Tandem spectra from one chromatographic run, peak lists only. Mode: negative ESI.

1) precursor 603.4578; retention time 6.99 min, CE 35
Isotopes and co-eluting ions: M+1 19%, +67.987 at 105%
<masses>81.051 112.112 155.942 253.216 266.930 281.247 302.283 535.473 603.459</masses>
<heights>12 12 17 39 12 37 13 21 100</heights>

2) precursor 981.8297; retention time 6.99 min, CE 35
<masses>132.875 143.076 189.163 253.216 267.977 281.247 373.041 378.330 402.660 535.471 589.809 724.130</masses>
<heights>14 18 22 44 18 34 19 20 19 100 24 24</heights>

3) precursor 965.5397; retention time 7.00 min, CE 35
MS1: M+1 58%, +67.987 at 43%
<masses>103.089 112.985 141.018 159.854 176.102 247.886 279.231 393.826 401.195 405.842 407.677 469.374 561.487 676.368 788.194</masses>
<heights>16 45 20 22 27 22 78 30 28 27 26 27 100 29 31</heights>

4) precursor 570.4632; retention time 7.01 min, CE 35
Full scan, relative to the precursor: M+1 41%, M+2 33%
<masses>102.991 162.844 190.007 391.233 392.235 477.941 480.297 524.332</masses>
<heights>29 28 29 75 96 38 34 100</heights>

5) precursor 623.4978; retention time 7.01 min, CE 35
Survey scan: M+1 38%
<masses>108.988 281.247 365.205 462.020 525.874</masses>
<heights>43 100 48 53 54</heights>

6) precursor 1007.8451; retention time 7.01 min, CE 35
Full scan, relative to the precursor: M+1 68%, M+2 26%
<masses>210.242 279.231 281.247 299.257 382.325 561.486 599.980 883.155 908.610</masses>
<heights>2 80 19 21 2 100 3 2 2</heights>

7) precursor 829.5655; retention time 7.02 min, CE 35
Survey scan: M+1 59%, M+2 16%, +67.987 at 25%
<masses>95.105 104.908 104.913 108.966 112.985 134.874 135.047 137.881 183.088 191.929 226.152 376.321 432.678 525.390 566.908 693.451 701.558</masses>
<heights>5 6 7 5 100 7 7 7 8 9 9 11 10 10 10 18 42</heights>

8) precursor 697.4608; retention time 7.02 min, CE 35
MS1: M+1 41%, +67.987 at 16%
<masses>84.009 112.985 115.873 236.016 279.231 281.247 299.257 319.224 336.403 363.793 480.294 561.486 629.473</masses>
<heights>4 54 3 3 74 28 19 4 3 3 6 22 100</heights>

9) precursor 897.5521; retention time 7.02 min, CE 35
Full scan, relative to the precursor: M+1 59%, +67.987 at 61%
<masses>104.934 108.110 112.985 117.898 119.053 143.888 247.033 252.802 320.103 405.207 410.665 445.531 511.964 595.483 701.557</masses>
<heights>30 22 100 28 29 29 41 39 43 44 39 42 44 44 58</heights>

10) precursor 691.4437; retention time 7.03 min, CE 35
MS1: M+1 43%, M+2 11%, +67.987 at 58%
<masses>130.069 173.980 216.051 257.068 282.010 353.199 355.330 381.194 383.209 411.204 481.078 623.452 627.517 645.529 691.443</masses>
<heights>2 2 2 2 2 4 1 15 29 19 2 2 18 19 100</heights>

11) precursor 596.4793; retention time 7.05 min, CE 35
<masses>75.088 100.666 101.652 104.953 139.408 147.366 173.401 173.411 184.484 191.262 232.648 291.962</masses>
<heights>16 19 21 15 16 21 100 91 20 17 18 19</heights>

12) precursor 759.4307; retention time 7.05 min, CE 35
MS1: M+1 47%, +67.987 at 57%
<masses>104.942 143.906 146.960 168.969 174.955 223.931 258.790 281.248 325.332 325.928 381.193 383.209 411.204 434.658 435.270 457.663 538.349 599.144 691.444</masses>
<heights>2 2 5 2 17 3 3 3 3 2 10 23 14 3 3 3 4 3 100</heights>

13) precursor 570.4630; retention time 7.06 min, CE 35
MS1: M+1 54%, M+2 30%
<masses>301.903 325.678 391.233 392.235 480.294 524.330 568.715</masses>
<heights>23 24 54 100 24 36 26</heights>

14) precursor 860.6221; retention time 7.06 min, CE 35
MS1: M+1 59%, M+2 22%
<masses>97.057 109.866 126.986 186.933 197.182 212.229 279.231 281.247 299.257 448.790 561.486 577.423 700.676</masses>
<heights>2 2 2 3 3 3 97 23 16 4 100 3 4</heights>

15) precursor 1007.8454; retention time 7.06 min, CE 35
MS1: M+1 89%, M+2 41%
<masses>279.231 281.247 297.242 299.257 561.435 561.486</masses>
<heights>100 25 2 19 3 84</heights>

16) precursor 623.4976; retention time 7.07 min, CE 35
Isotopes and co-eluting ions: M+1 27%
<masses>119.099 154.885 166.993 171.102 185.117 281.247 314.665 343.405 430.087 443.927 486.933 536.545 577.483 580.392 586.730 604.975</masses>
<heights>9 8 7 17 56 100 10 9 8 9 9 7 13 7 9 8</heights>

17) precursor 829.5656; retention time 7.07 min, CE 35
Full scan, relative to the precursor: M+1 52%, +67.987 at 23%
<masses>93.930 94.946 97.948 100.998 104.945 107.019 112.985 112.995 148.006 151.839 174.955 211.009 338.268 338.744 479.061 513.681 688.216 693.452 701.559</masses>
<heights>26 27 28 39 28 30 76 33 40 43 63 57 53 53 55 60 61 96 100</heights>

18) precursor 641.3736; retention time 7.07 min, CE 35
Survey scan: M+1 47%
<masses>80.916 91.045 92.881 268.289 399.950 464.272 465.269 507.320 536.200 552.615 597.370 635.471</masses>
<heights>41 30 32 32 30 39 53 95 32 43 100 38</heights>

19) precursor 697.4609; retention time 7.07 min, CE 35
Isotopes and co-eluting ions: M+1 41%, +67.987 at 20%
<masses>112.985 258.283 279.231 281.247 299.257 321.240 340.151 505.761 542.386 560.393 561.486 595.688 612.391 629.473</masses>
<heights>66 2 86 17 16 3 3 3 3 3 21 3 3 100</heights>

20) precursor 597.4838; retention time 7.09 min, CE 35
<masses>196.768 222.166 279.230 340.173 417.827 450.024 522.842</masses>
<heights>91 81 95 84 91 88 100</heights>

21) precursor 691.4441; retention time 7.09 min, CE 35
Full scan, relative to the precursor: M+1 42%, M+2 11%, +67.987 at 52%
<masses>110.866 117.967 257.070 279.231 353.199 361.169 369.046 381.193 383.209 411.204 510.057 555.332 624.912 627.518 645.437 645.528 691.443</masses>
<heights>2 2 2 2 3 2 2 9 33 20 2 2 2 19 3 30 100</heights>

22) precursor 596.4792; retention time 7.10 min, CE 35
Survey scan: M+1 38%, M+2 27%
<masses>104.947 164.904 294.339 295.037 310.073 332.675 579.525 596.481</masses>
<heights>39 36 32 37 40 37 41 100</heights>

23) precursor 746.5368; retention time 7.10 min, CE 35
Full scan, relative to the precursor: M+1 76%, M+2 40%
<masses>98.986 104.946 104.950 145.945 165.852 193.879 221.050 279.231 281.247 293.965 299.258 561.486 700.478</masses>
<heights>4 4 6 4 5 5 5 100 22 6 22 87 7</heights>

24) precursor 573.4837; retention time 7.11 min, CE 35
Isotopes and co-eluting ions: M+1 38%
<masses>131.982 205.101 306.375 449.342 527.338</masses>
<heights>66 74 87 80 100</heights>

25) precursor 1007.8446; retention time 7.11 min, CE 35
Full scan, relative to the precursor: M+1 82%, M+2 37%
<masses>167.191 197.992 256.199 279.231 281.247 299.257 302.367 352.258 414.674 521.290 561.486 909.752</masses>
<heights>2 2 2 93 20 22 2 2 2 2 100 3</heights>

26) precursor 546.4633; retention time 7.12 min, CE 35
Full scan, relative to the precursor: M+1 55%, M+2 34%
<masses>89.997 160.933 185.972 221.795 243.829 260.204 361.871 479.980 482.297 488.209 500.308</masses>
<heights>56 48 57 51 59 68 53 61 100 62 75</heights>

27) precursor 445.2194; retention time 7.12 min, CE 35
<masses>68.995 112.985 173.959 182.995 248.212</masses>
<heights>40 100 7 7 6</heights>

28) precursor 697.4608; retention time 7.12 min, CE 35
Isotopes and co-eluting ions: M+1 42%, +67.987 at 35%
<masses>84.008 112.985 134.932 166.061 262.888 267.321 273.895 276.314 279.231 281.247 299.257 404.811 480.296 561.485 629.473 665.686</masses>
<heights>6 39 4 4 4 4 5 5 68 20 15 5 5 19 100 5</heights>

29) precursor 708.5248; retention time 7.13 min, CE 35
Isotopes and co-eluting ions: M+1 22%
<masses>97.925 102.087 104.894 109.022</masses>
<heights>100 94 92 96</heights>

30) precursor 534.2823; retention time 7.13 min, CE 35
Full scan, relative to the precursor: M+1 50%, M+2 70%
<masses>120.894 266.977 340.229 498.307</masses>
<heights>54 54 48 100</heights>

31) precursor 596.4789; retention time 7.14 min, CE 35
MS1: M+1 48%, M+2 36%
<masses>88.048 177.206 463.126 552.498</masses>
<heights>22 21 22 100</heights>

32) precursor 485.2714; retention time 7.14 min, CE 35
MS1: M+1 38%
<masses>83.036 96.959 100.933 115.920 116.928 127.019 153.022 185.925 415.867 464.462 485.271</masses>
<heights>10 9 39 35 75 8 41 11 11 10 100</heights>

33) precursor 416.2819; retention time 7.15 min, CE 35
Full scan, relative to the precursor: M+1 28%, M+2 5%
<masses>84.009 121.958 294.939 331.266</masses>
<heights>100 3 3 6</heights>

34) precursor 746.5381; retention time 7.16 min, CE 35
<masses>88.875 108.929 132.178 190.879 231.782 267.285 279.231 281.245 299.257 414.189 538.521 561.488 700.572 728.453</masses>
<heights>4 6 6 9 10 11 41 13 14 14 19 36 100 13</heights>

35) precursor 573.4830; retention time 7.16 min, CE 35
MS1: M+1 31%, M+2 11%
<masses>119.041 174.896 178.159 242.295 481.297</masses>
<heights>82 86 88 95 100</heights>

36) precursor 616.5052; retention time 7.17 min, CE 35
<masses>214.922 253.267 375.237 462.285 480.254 480.295 550.710 552.335 554.315 570.345</masses>
<heights>2 3 10 10 3 100 3 3 6 55</heights>

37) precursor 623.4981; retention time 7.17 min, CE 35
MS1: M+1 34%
<masses>165.091 167.983 171.102 216.108 281.247 352.938 364.368 577.481</masses>
<heights>18 16 55 16 100 16 17 23</heights>

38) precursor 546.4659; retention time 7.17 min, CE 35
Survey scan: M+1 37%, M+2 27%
<masses>201.803 233.879 482.297 500.309</masses>
<heights>19 17 65 100</heights>

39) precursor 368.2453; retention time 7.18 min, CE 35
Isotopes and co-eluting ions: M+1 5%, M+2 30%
<masses>105.009 127.902 196.935 199.044 203.003 224.076 268.066 292.263 296.097 324.092</masses>
<heights>16 17 17 33 18 58 27 21 50 100</heights>

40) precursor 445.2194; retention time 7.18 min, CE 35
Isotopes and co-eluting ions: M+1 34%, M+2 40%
<masses>68.995 104.953 112.985 172.061 175.975 179.046 394.294 417.085 417.253</masses>
<heights>29 7 100 4 5 4 5 6 7</heights>

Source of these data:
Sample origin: Homo sapiens
Mass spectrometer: Obitrap ID-X Tribrid
Sample: method: HILIC, negative ESI, metabolomics; time: 872 days post-mortem; clinical group: deceased body donor; material: tibial bone; decomposition stage: Skeletonised
Dataset: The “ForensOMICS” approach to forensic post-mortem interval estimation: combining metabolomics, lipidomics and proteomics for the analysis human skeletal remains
